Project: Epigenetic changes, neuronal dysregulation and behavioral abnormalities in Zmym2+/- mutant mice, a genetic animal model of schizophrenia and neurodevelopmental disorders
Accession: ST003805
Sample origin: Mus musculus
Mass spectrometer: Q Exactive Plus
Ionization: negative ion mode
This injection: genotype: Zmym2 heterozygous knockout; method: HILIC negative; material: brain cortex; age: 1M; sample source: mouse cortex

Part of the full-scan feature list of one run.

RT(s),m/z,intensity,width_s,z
649,140.986,2.2e5,9,-
649,76.970,1.2e6,1,-
649,96.960,3.0e5,2,-
649,73.030,2.4e5,6,-
649,136.937,2.4e5,4,-
649,78.959,2.1e5,1,-
649,96.970,1.5e5,4,-
651,76.970,1.4e6,6,-
652,136.937,2.0e5,2,-
652,121.030,1.3e5,14,-
653,154.941,1.4e5,6,-
654,96.970,1.5e5,6,-
654,122.976,4.3e5,3,-
654,136.937,1.9e5,2,-
654,96.960,2.9e5,3,-
655,172.950,1.8e5,6,-
655,76.970,1.3e6,2,-
655,136.937,2.2e5,1,-
655,73.030,2.4e5,6,-
655,154.942,1.3e5,5,-
657,76.970,1.4e6,2,-
657,73.030,2.3e5,5,-
657,130.087,1.5e5,7,-
658,122.976,5.0e5,2,-
658,136.937,2.6e5,8,-
658,154.941,1.6e5,9,-
659,122.976,4.7e5,1,-
660,94.980,1.2e6,2,-
660,121.030,1.4e5,23,-
660,76.970,1.1e6,1,-
660,96.970,1.5e5,2,-
661,535.084,1.7e5,6,2
665,73.030,2.3e5,6,-
665,136.937,2.2e5,3,-
665,154.954,1.3e5,52,-
665,94.981,1.4e6,4,-
665,122.976,4.6e5,7,-
665,96.960,3.3e5,5,-
666,154.942,1.4e5,13,-
666,76.970,1.2e6,1,-
666,155.002,1.2e5,15,-
667,78.959,1.7e5,2,-
668,172.951,1.7e5,8,-
669,136.937,2.1e5,2,-
669,78.959,1.7e5,5,-
670,172.951,1.7e5,3,-
670,130.087,1.5e5,14,-
670,96.960,3.1e5,3,-
670,73.030,2.4e5,6,-
672,76.970,1.4e6,3,-
673,96.960,3.1e5,2,-
674,140.986,2.4e5,12,-
675,76.970,1.2e6,1,-
675,96.977,1.4e5,2,-
675,78.959,1.9e5,8,-
675,122.976,4.5e5,4,-
675,172.950,2.0e5,11,-
675,505.989,1.8e5,7,-
676,76.970,1.3e6,1,-
676,130.087,1.3e5,4,-
677,96.960,2.9e5,3,-
678,76.970,1.4e6,5,-
678,88.988,3.8e5,29,-
678,96.960,3.1e5,2,-
678,73.030,2.3e5,9,-
679,89.024,1.1e6,10,-
680,130.087,1.5e5,28,-
680,122.976,3.9e5,4,-
680,96.960,3.2e5,4,-
680,140.986,2.4e5,4,-
681,78.959,1.8e5,3,-
682,94.981,1.4e6,1,-
682,121.030,1.1e5,5,-
684,96.960,2.7e5,1,-
684,96.970,1.2e5,8,-
685,122.976,4.1e5,3,-
685,78.959,1.7e5,6,-
686,122.976,4.1e5,1,-
686,154.954,1.4e5,20,-
686,121.030,1.1e5,43,-
687,154.941,1.6e5,8,-
687,76.970,1.3e6,2,-
688,89.024,9.8e5,5,-
689,73.029,2.1e5,8,1
689,76.970,1.2e6,3,-
690,122.976,3.9e5,1,1
690,89.024,9.8e5,1,-
690,172.950,1.8e5,8,-
690,154.942,1.5e5,13,-
690,198.955,1.5e5,165,-
691,94.981,1.2e6,2,-
691,89.024,9.3e5,2,-
692,96.960,2.8e5,1,-
692,136.937,2.6e5,24,-
692,76.970,1.3e6,3,-
693,96.977,1.2e5,1,-
694,76.970,1.1e6,1,-
694,136.937,2.3e5,4,-
694,73.029,2.0e5,3,-
694,172.951,1.7e5,4,-
694,122.976,3.6e5,5,-
696,122.976,3.7e5,2,-
696,96.960,3.3e5,8,-
696,172.951,2.0e5,5,-
696,76.970,1.3e6,2,-
697,474.843,2.2e5,96,-
697,73.029,1.9e5,2,-
697,154.942,1.5e5,10,-
698,76.970,1.2e6,2,-
698,73.030,1.9e5,1,-
699,136.937,2.4e5,4,-
699,172.951,1.8e5,3,-
700,122.976,3.6e5,3,-
701,172.950,1.8e5,9,-
701,76.970,1.3e6,2,-
701,122.976,3.4e5,1,-
701,78.959,1.7e5,15,-
703,335.903,2.6e5,174,-
704,73.030,2.1e5,4,-
704,96.960,3.2e5,2,-
704,136.937,2.4e5,6,-
704,116.072,1.1e5,45,-
705,78.959,1.4e5,1,-
706,96.960,3.4e5,3,-
707,78.959,1.6e5,4,-
708,136.937,2.5e5,2,-
708,337.899,2.4e5,176,-
708,76.970,1.3e6,7,-
708,396.866,4.3e5,133,-
709,336.899,1.0e6,181,-
709,122.976,3.8e5,4,-
709,258.921,3.7e5,214,-
709,163.986,2.5e5,92,-
709,175.955,1.3e5,90,-
709,397.865,1.2e5,46,-
710,76.970,1.3e6,3,-
711,94.981,1.3e6,2,-
711,130.087,1.4e5,3,-
711,96.977,1.3e5,1,-
713,96.970,1.3e5,29,-
713,122.976,3.5e5,2,1
713,78.959,1.8e5,7,-
713,172.952,1.6e5,2,-
714,94.981,1.3e6,2,-
714,96.977,1.3e5,1,-
716,130.087,1.3e5,4,-
716,122.976,3.6e5,3,-
716,96.960,3.2e5,6,-
716,136.991,1.1e5,243,-
717,94.981,1.4e6,3,-
717,73.029,1.8e5,3,-
719,94.981,1.3e6,1,-
719,76.970,1.2e6,2,-
719,73.029,1.8e5,2,-
720,96.960,3.1e5,5,-
720,89.024,1.1e6,15,-
720,130.087,1.2e5,4,1
721,73.029,1.9e5,2,-
722,94.981,1.4e6,3,-
722,76.970,1.3e6,2,-
722,130.087,1.2e5,2,-
723,76.970,1.1e6,2,-
724,122.976,3.8e5,11,-
724,73.030,1.9e5,2,-
724,96.960,3.2e5,6,-
724,140.986,2.9e5,86,-
724,172.950,1.8e5,8,-
725,76.970,1.2e6,1,-
725,94.981,1.4e6,4,-
726,338.896,1.5e5,117,-
726,76.970,1.2e6,2,-
726,136.937,2.6e5,16,-
727,521.984,1.1e5,7,1
728,76.970,1.1e6,2,-
729,96.970,1.1e5,7,-
729,172.950,1.8e5,11,-
729,94.981,1.4e6,2,-
729,76.970,1.3e6,3,-
729,136.937,2.6e5,11,-
729,78.959,1.5e5,31,-
730,122.976,3.5e5,5,-
731,73.030,2.0e5,9,-
731,130.087,1.3e5,10,-
731,154.941,1.5e5,11,-
733,76.970,1.2e6,2,-
734,76.970,1.2e6,2,-
734,412.826,9.0e5,168,-
734,122.976,3.7e5,4,-
734,96.960,3.4e5,11,-
734,172.951,1.9e5,4,-
734,96.970,1.3e5,5,-
736,73.029,2.1e5,3,-
737,76.970,1.2e6,2,-
737,172.950,1.9e5,8,-
738,76.970,1.4e6,1,-
738,551.769,1.4e5,99,-
738,121.030,1.1e5,19,-
740,96.960,3.0e5,2,-
741,154.942,1.5e5,6,-
741,96.970,1.2e5,27,-
742,172.951,1.8e5,7,-
743,73.030,1.7e5,2,-
743,94.981,1.3e6,2,-
743,172.951,1.8e5,5,-
744,76.970,1.1e6,1,-
746,94.981,1.4e6,2,-
746,76.970,1.3e6,2,-
746,96.960,3.0e5,6,-
746,73.030,2.1e5,3,-
747,136.937,2.6e5,11,-
747,154.954,1.5e5,37,-
747,73.029,1.9e5,1,-
747,510.810,1.3e5,83,-
748,130.087,1.4e5,28,-
748,94.981,1.4e6,2,-
749,122.976,3.4e5,12,-
749,73.030,2.0e5,2,-
749,78.959,1.4e5,10,-
750,94.981,1.4e6,3,-
750,76.970,1.3e6,3,-
751,73.029,1.9e5,2,-
752,88.988,4.2e5,55,-
752,122.976,3.3e5,4,-
753,73.029,1.8e5,2,-
753,76.970,1.1e6,2,-
753,89.024,9.7e5,15,-
755,136.937,2.3e5,7,-
755,94.981,1.4e6,5,-
755,172.950,1.8e5,7,-
756,96.960,3.4e5,7,-
756,73.030,2.0e5,4,-
756,172.951,1.9e5,7,-
756,76.970,1.1e6,1,-
756,154.942,1.5e5,1,-
757,76.970,1.1e6,2,-
757,122.976,3.3e5,2,-
757,294.896,1.5e5,145,-
758,73.030,1.9e5,1,-
758,122.976,3.5e5,2,-
759,94.981,1.4e6,3,-
759,76.970,1.2e6,2,-
759,96.960,3.1e5,3,-
760,73.029,1.8e5,2,-
760,172.951,1.9e5,5,-
761,94.981,1.4e6,1,-
761,130.087,1.3e5,1,-
762,76.970,1.4e6,4,-
762,154.942,1.4e5,6,-
763,130.087,1.1e5,2,-
764,96.960,2.9e5,3,-
764,76.970,1.2e6,2,-
764,78.959,1.4e5,8,-
765,89.024,9.1e5,2,-
765,130.087,1.4e5,17,-
765,154.941,1.5e5,9,-
765,73.029,1.7e5,3,-
766,234.929,2.1e5,214,-
766,122.976,3.6e5,7,-
766,136.937,2.7e5,9,-
766,73.029,2.0e5,1,-
766,286.912,1.1e5,121,-
767,89.024,9.4e5,3,-
767,76.970,1.3e6,4,-
768,122.976,3.5e5,4,-
768,311.902,2.4e5,196,-
768,295.888,1.6e5,203,-
768,116.035,1.2e5,50,-
768,172.950,2.0e5,11,-
768,73.029,1.8e5,2,-
768,552.766,1.1e5,128,-
770,73.030,2.1e5,2,-
770,78.959,1.4e5,32,-
771,96.960,3.5e5,7,-
771,172.966,2.1e5,23,-
771,76.970,1.4e6,4,-
772,155.002,1.1e5,19,-
774,94.981,1.3e6,1,-
774,73.029,1.8e5,3,-
775,88.988,3.8e5,12,-
775,172.950,1.9e5,6,-
775,154.941,1.5e5,9,-
775,136.937,2.5e5,6,-
775,76.970,1.4e6,2,-
776,94.981,1.3e6,2,-
777,122.976,3.5e5,7,-
778,73.030,2.4e5,4,-
778,76.970,1.3e6,2,-
778,89.024,1.1e6,16,-
779,94.981,1.4e6,2,-
779,73.030,2.0e5,4,-
780,172.951,1.9e5,10,-
781,172.950,1.9e5,2,-
782,96.960,3.3e5,10,-
782,76.970,1.2e6,2,-
782,628.749,1.7e5,81,-
782,172.991,3.4e5,28,-
782,96.960,3.1e5,2,-
782,431.836,2.0e5,120,-
782,154.941,1.7e5,10,-
783,172.951,2.0e5,3,-
783,73.030,1.7e5,1,-
784,76.970,1.3e6,4,-
784,352.859,1.1e6,163,1
784,136.937,3.3e5,22,-
784,490.803,3.3e5,115,1
784,122.976,3.8e5,5,-
784,96.960,3.3e5,1,-
784,312.899,1.8e5,183,-
785,88.988,3.9e5,3,-
785,508.813,4.1e5,154,1
785,550.769,3.1e5,141,-
785,73.030,1.9e5,3,-
786,96.960,3.1e5,2,-
787,96.960,3.0e5,2,-
787,154.941,1.4e5,7,-
788,76.970,1.3e6,4,-
788,122.976,2.7e5,1,-
789,89.024,9.4e5,6,-
789,130.087,1.6e5,8,-
789,96.960,3.0e5,3,-
790,73.030,1.6e5,3,-
790,130.087,1.3e5,6,-
792,76.970,1.3e6,2,-
792,122.976,3.4e5,4,-
792,96.960,3.1e5,3,-
792,73.029,1.9e5,2,-
793,122.976,3.2e5,2,-
793,154.941,1.5e5,3,-
793,76.970,1.3e6,2,-
794,73.030,1.9e5,3,-
794,96.960,2.8e5,1,-
795,89.024,9.6e5,9,-
796,122.976,3.2e5,2,-
796,372.866,3.7e5,175,-
797,94.981,1.4e6,2,-
797,88.988,3.8e5,13,-
797,96.960,3.3e5,2,-
797,76.970,1.4e6,3,-
797,73.029,1.9e5,2,-
797,96.960,3.1e5,2,-
798,94.981,1.2e6,1,-
798,154.941,1.5e5,8,-
799,136.937,2.4e5,4,-
800,76.970,1.3e6,1,-
800,96.960,2.8e5,7,-
801,89.024,8.9e5,4,-
801,122.976,3.5e5,3,-
801,76.970,1.4e6,1,-
802,122.976,3.4e5,2,-
802,73.030,2.0e5,7,-
803,172.950,1.9e5,9,-
803,154.941,1.5e5,6,-
804,89.024,8.8e5,2,-
805,154.954,1.4e5,11,-
806,96.960,2.3e5,1,-
806,89.024,9.0e5,2,-
807,73.030,2.0e5,2,-
807,136.937,2.8e5,7,-
807,172.950,1.9e5,5,-
807,122.976,3.5e5,8,-
807,274.881,2.7e5,188,-
807,292.946,2.0e5,198,-
808,234.922,1.2e6,230,-
809,73.029,2.0e5,2,-
810,76.970,1.2e6,2,-
810,89.024,1.1e6,3,-
810,130.087,1.3e5,19,-
810,73.029,1.7e5,2,-
811,76.970,1.2e6,2,-
811,136.937,2.6e5,3,-
811,172.950,2.0e5,15,-
812,96.960,2.6e5,2,-
812,76.970,1.4e6,2,-
812,73.029,2.0e5,2,-
813,89.024,1.0e6,7,-
813,122.976,3.4e5,3,-
814,136.937,2.3e5,2,-
814,76.970,1.2e6,1,-
815,96.960,3.1e5,3,-
815,94.981,1.2e6,2,-
815,73.029,2.0e5,3,-
816,122.976,3.5e5,2,-
816,76.970,1.2e6,2,-
817,96.960,2.7e5,1,-
817,89.025,7.6e5,2,-
817,73.029,1.7e5,1,-
817,154.942,1.5e5,6,-
818,122.976,3.3e5,2,-
818,154.941,1.6e5,12,-
818,76.970,1.4e6,2,-
819,136.937,2.6e5,8,-
819,122.976,3.7e5,2,-
819,96.960,3.0e5,2,-
819,73.029,2.1e5,2,-
819,130.087,1.3e5,6,-
819,235.921,1.4e5,200,-
820,310.902,1.1e6,209,-
820,294.889,1.0e6,205,-
820,430.836,5.9e5,159,-
820,88.988,3.9e5,23,-
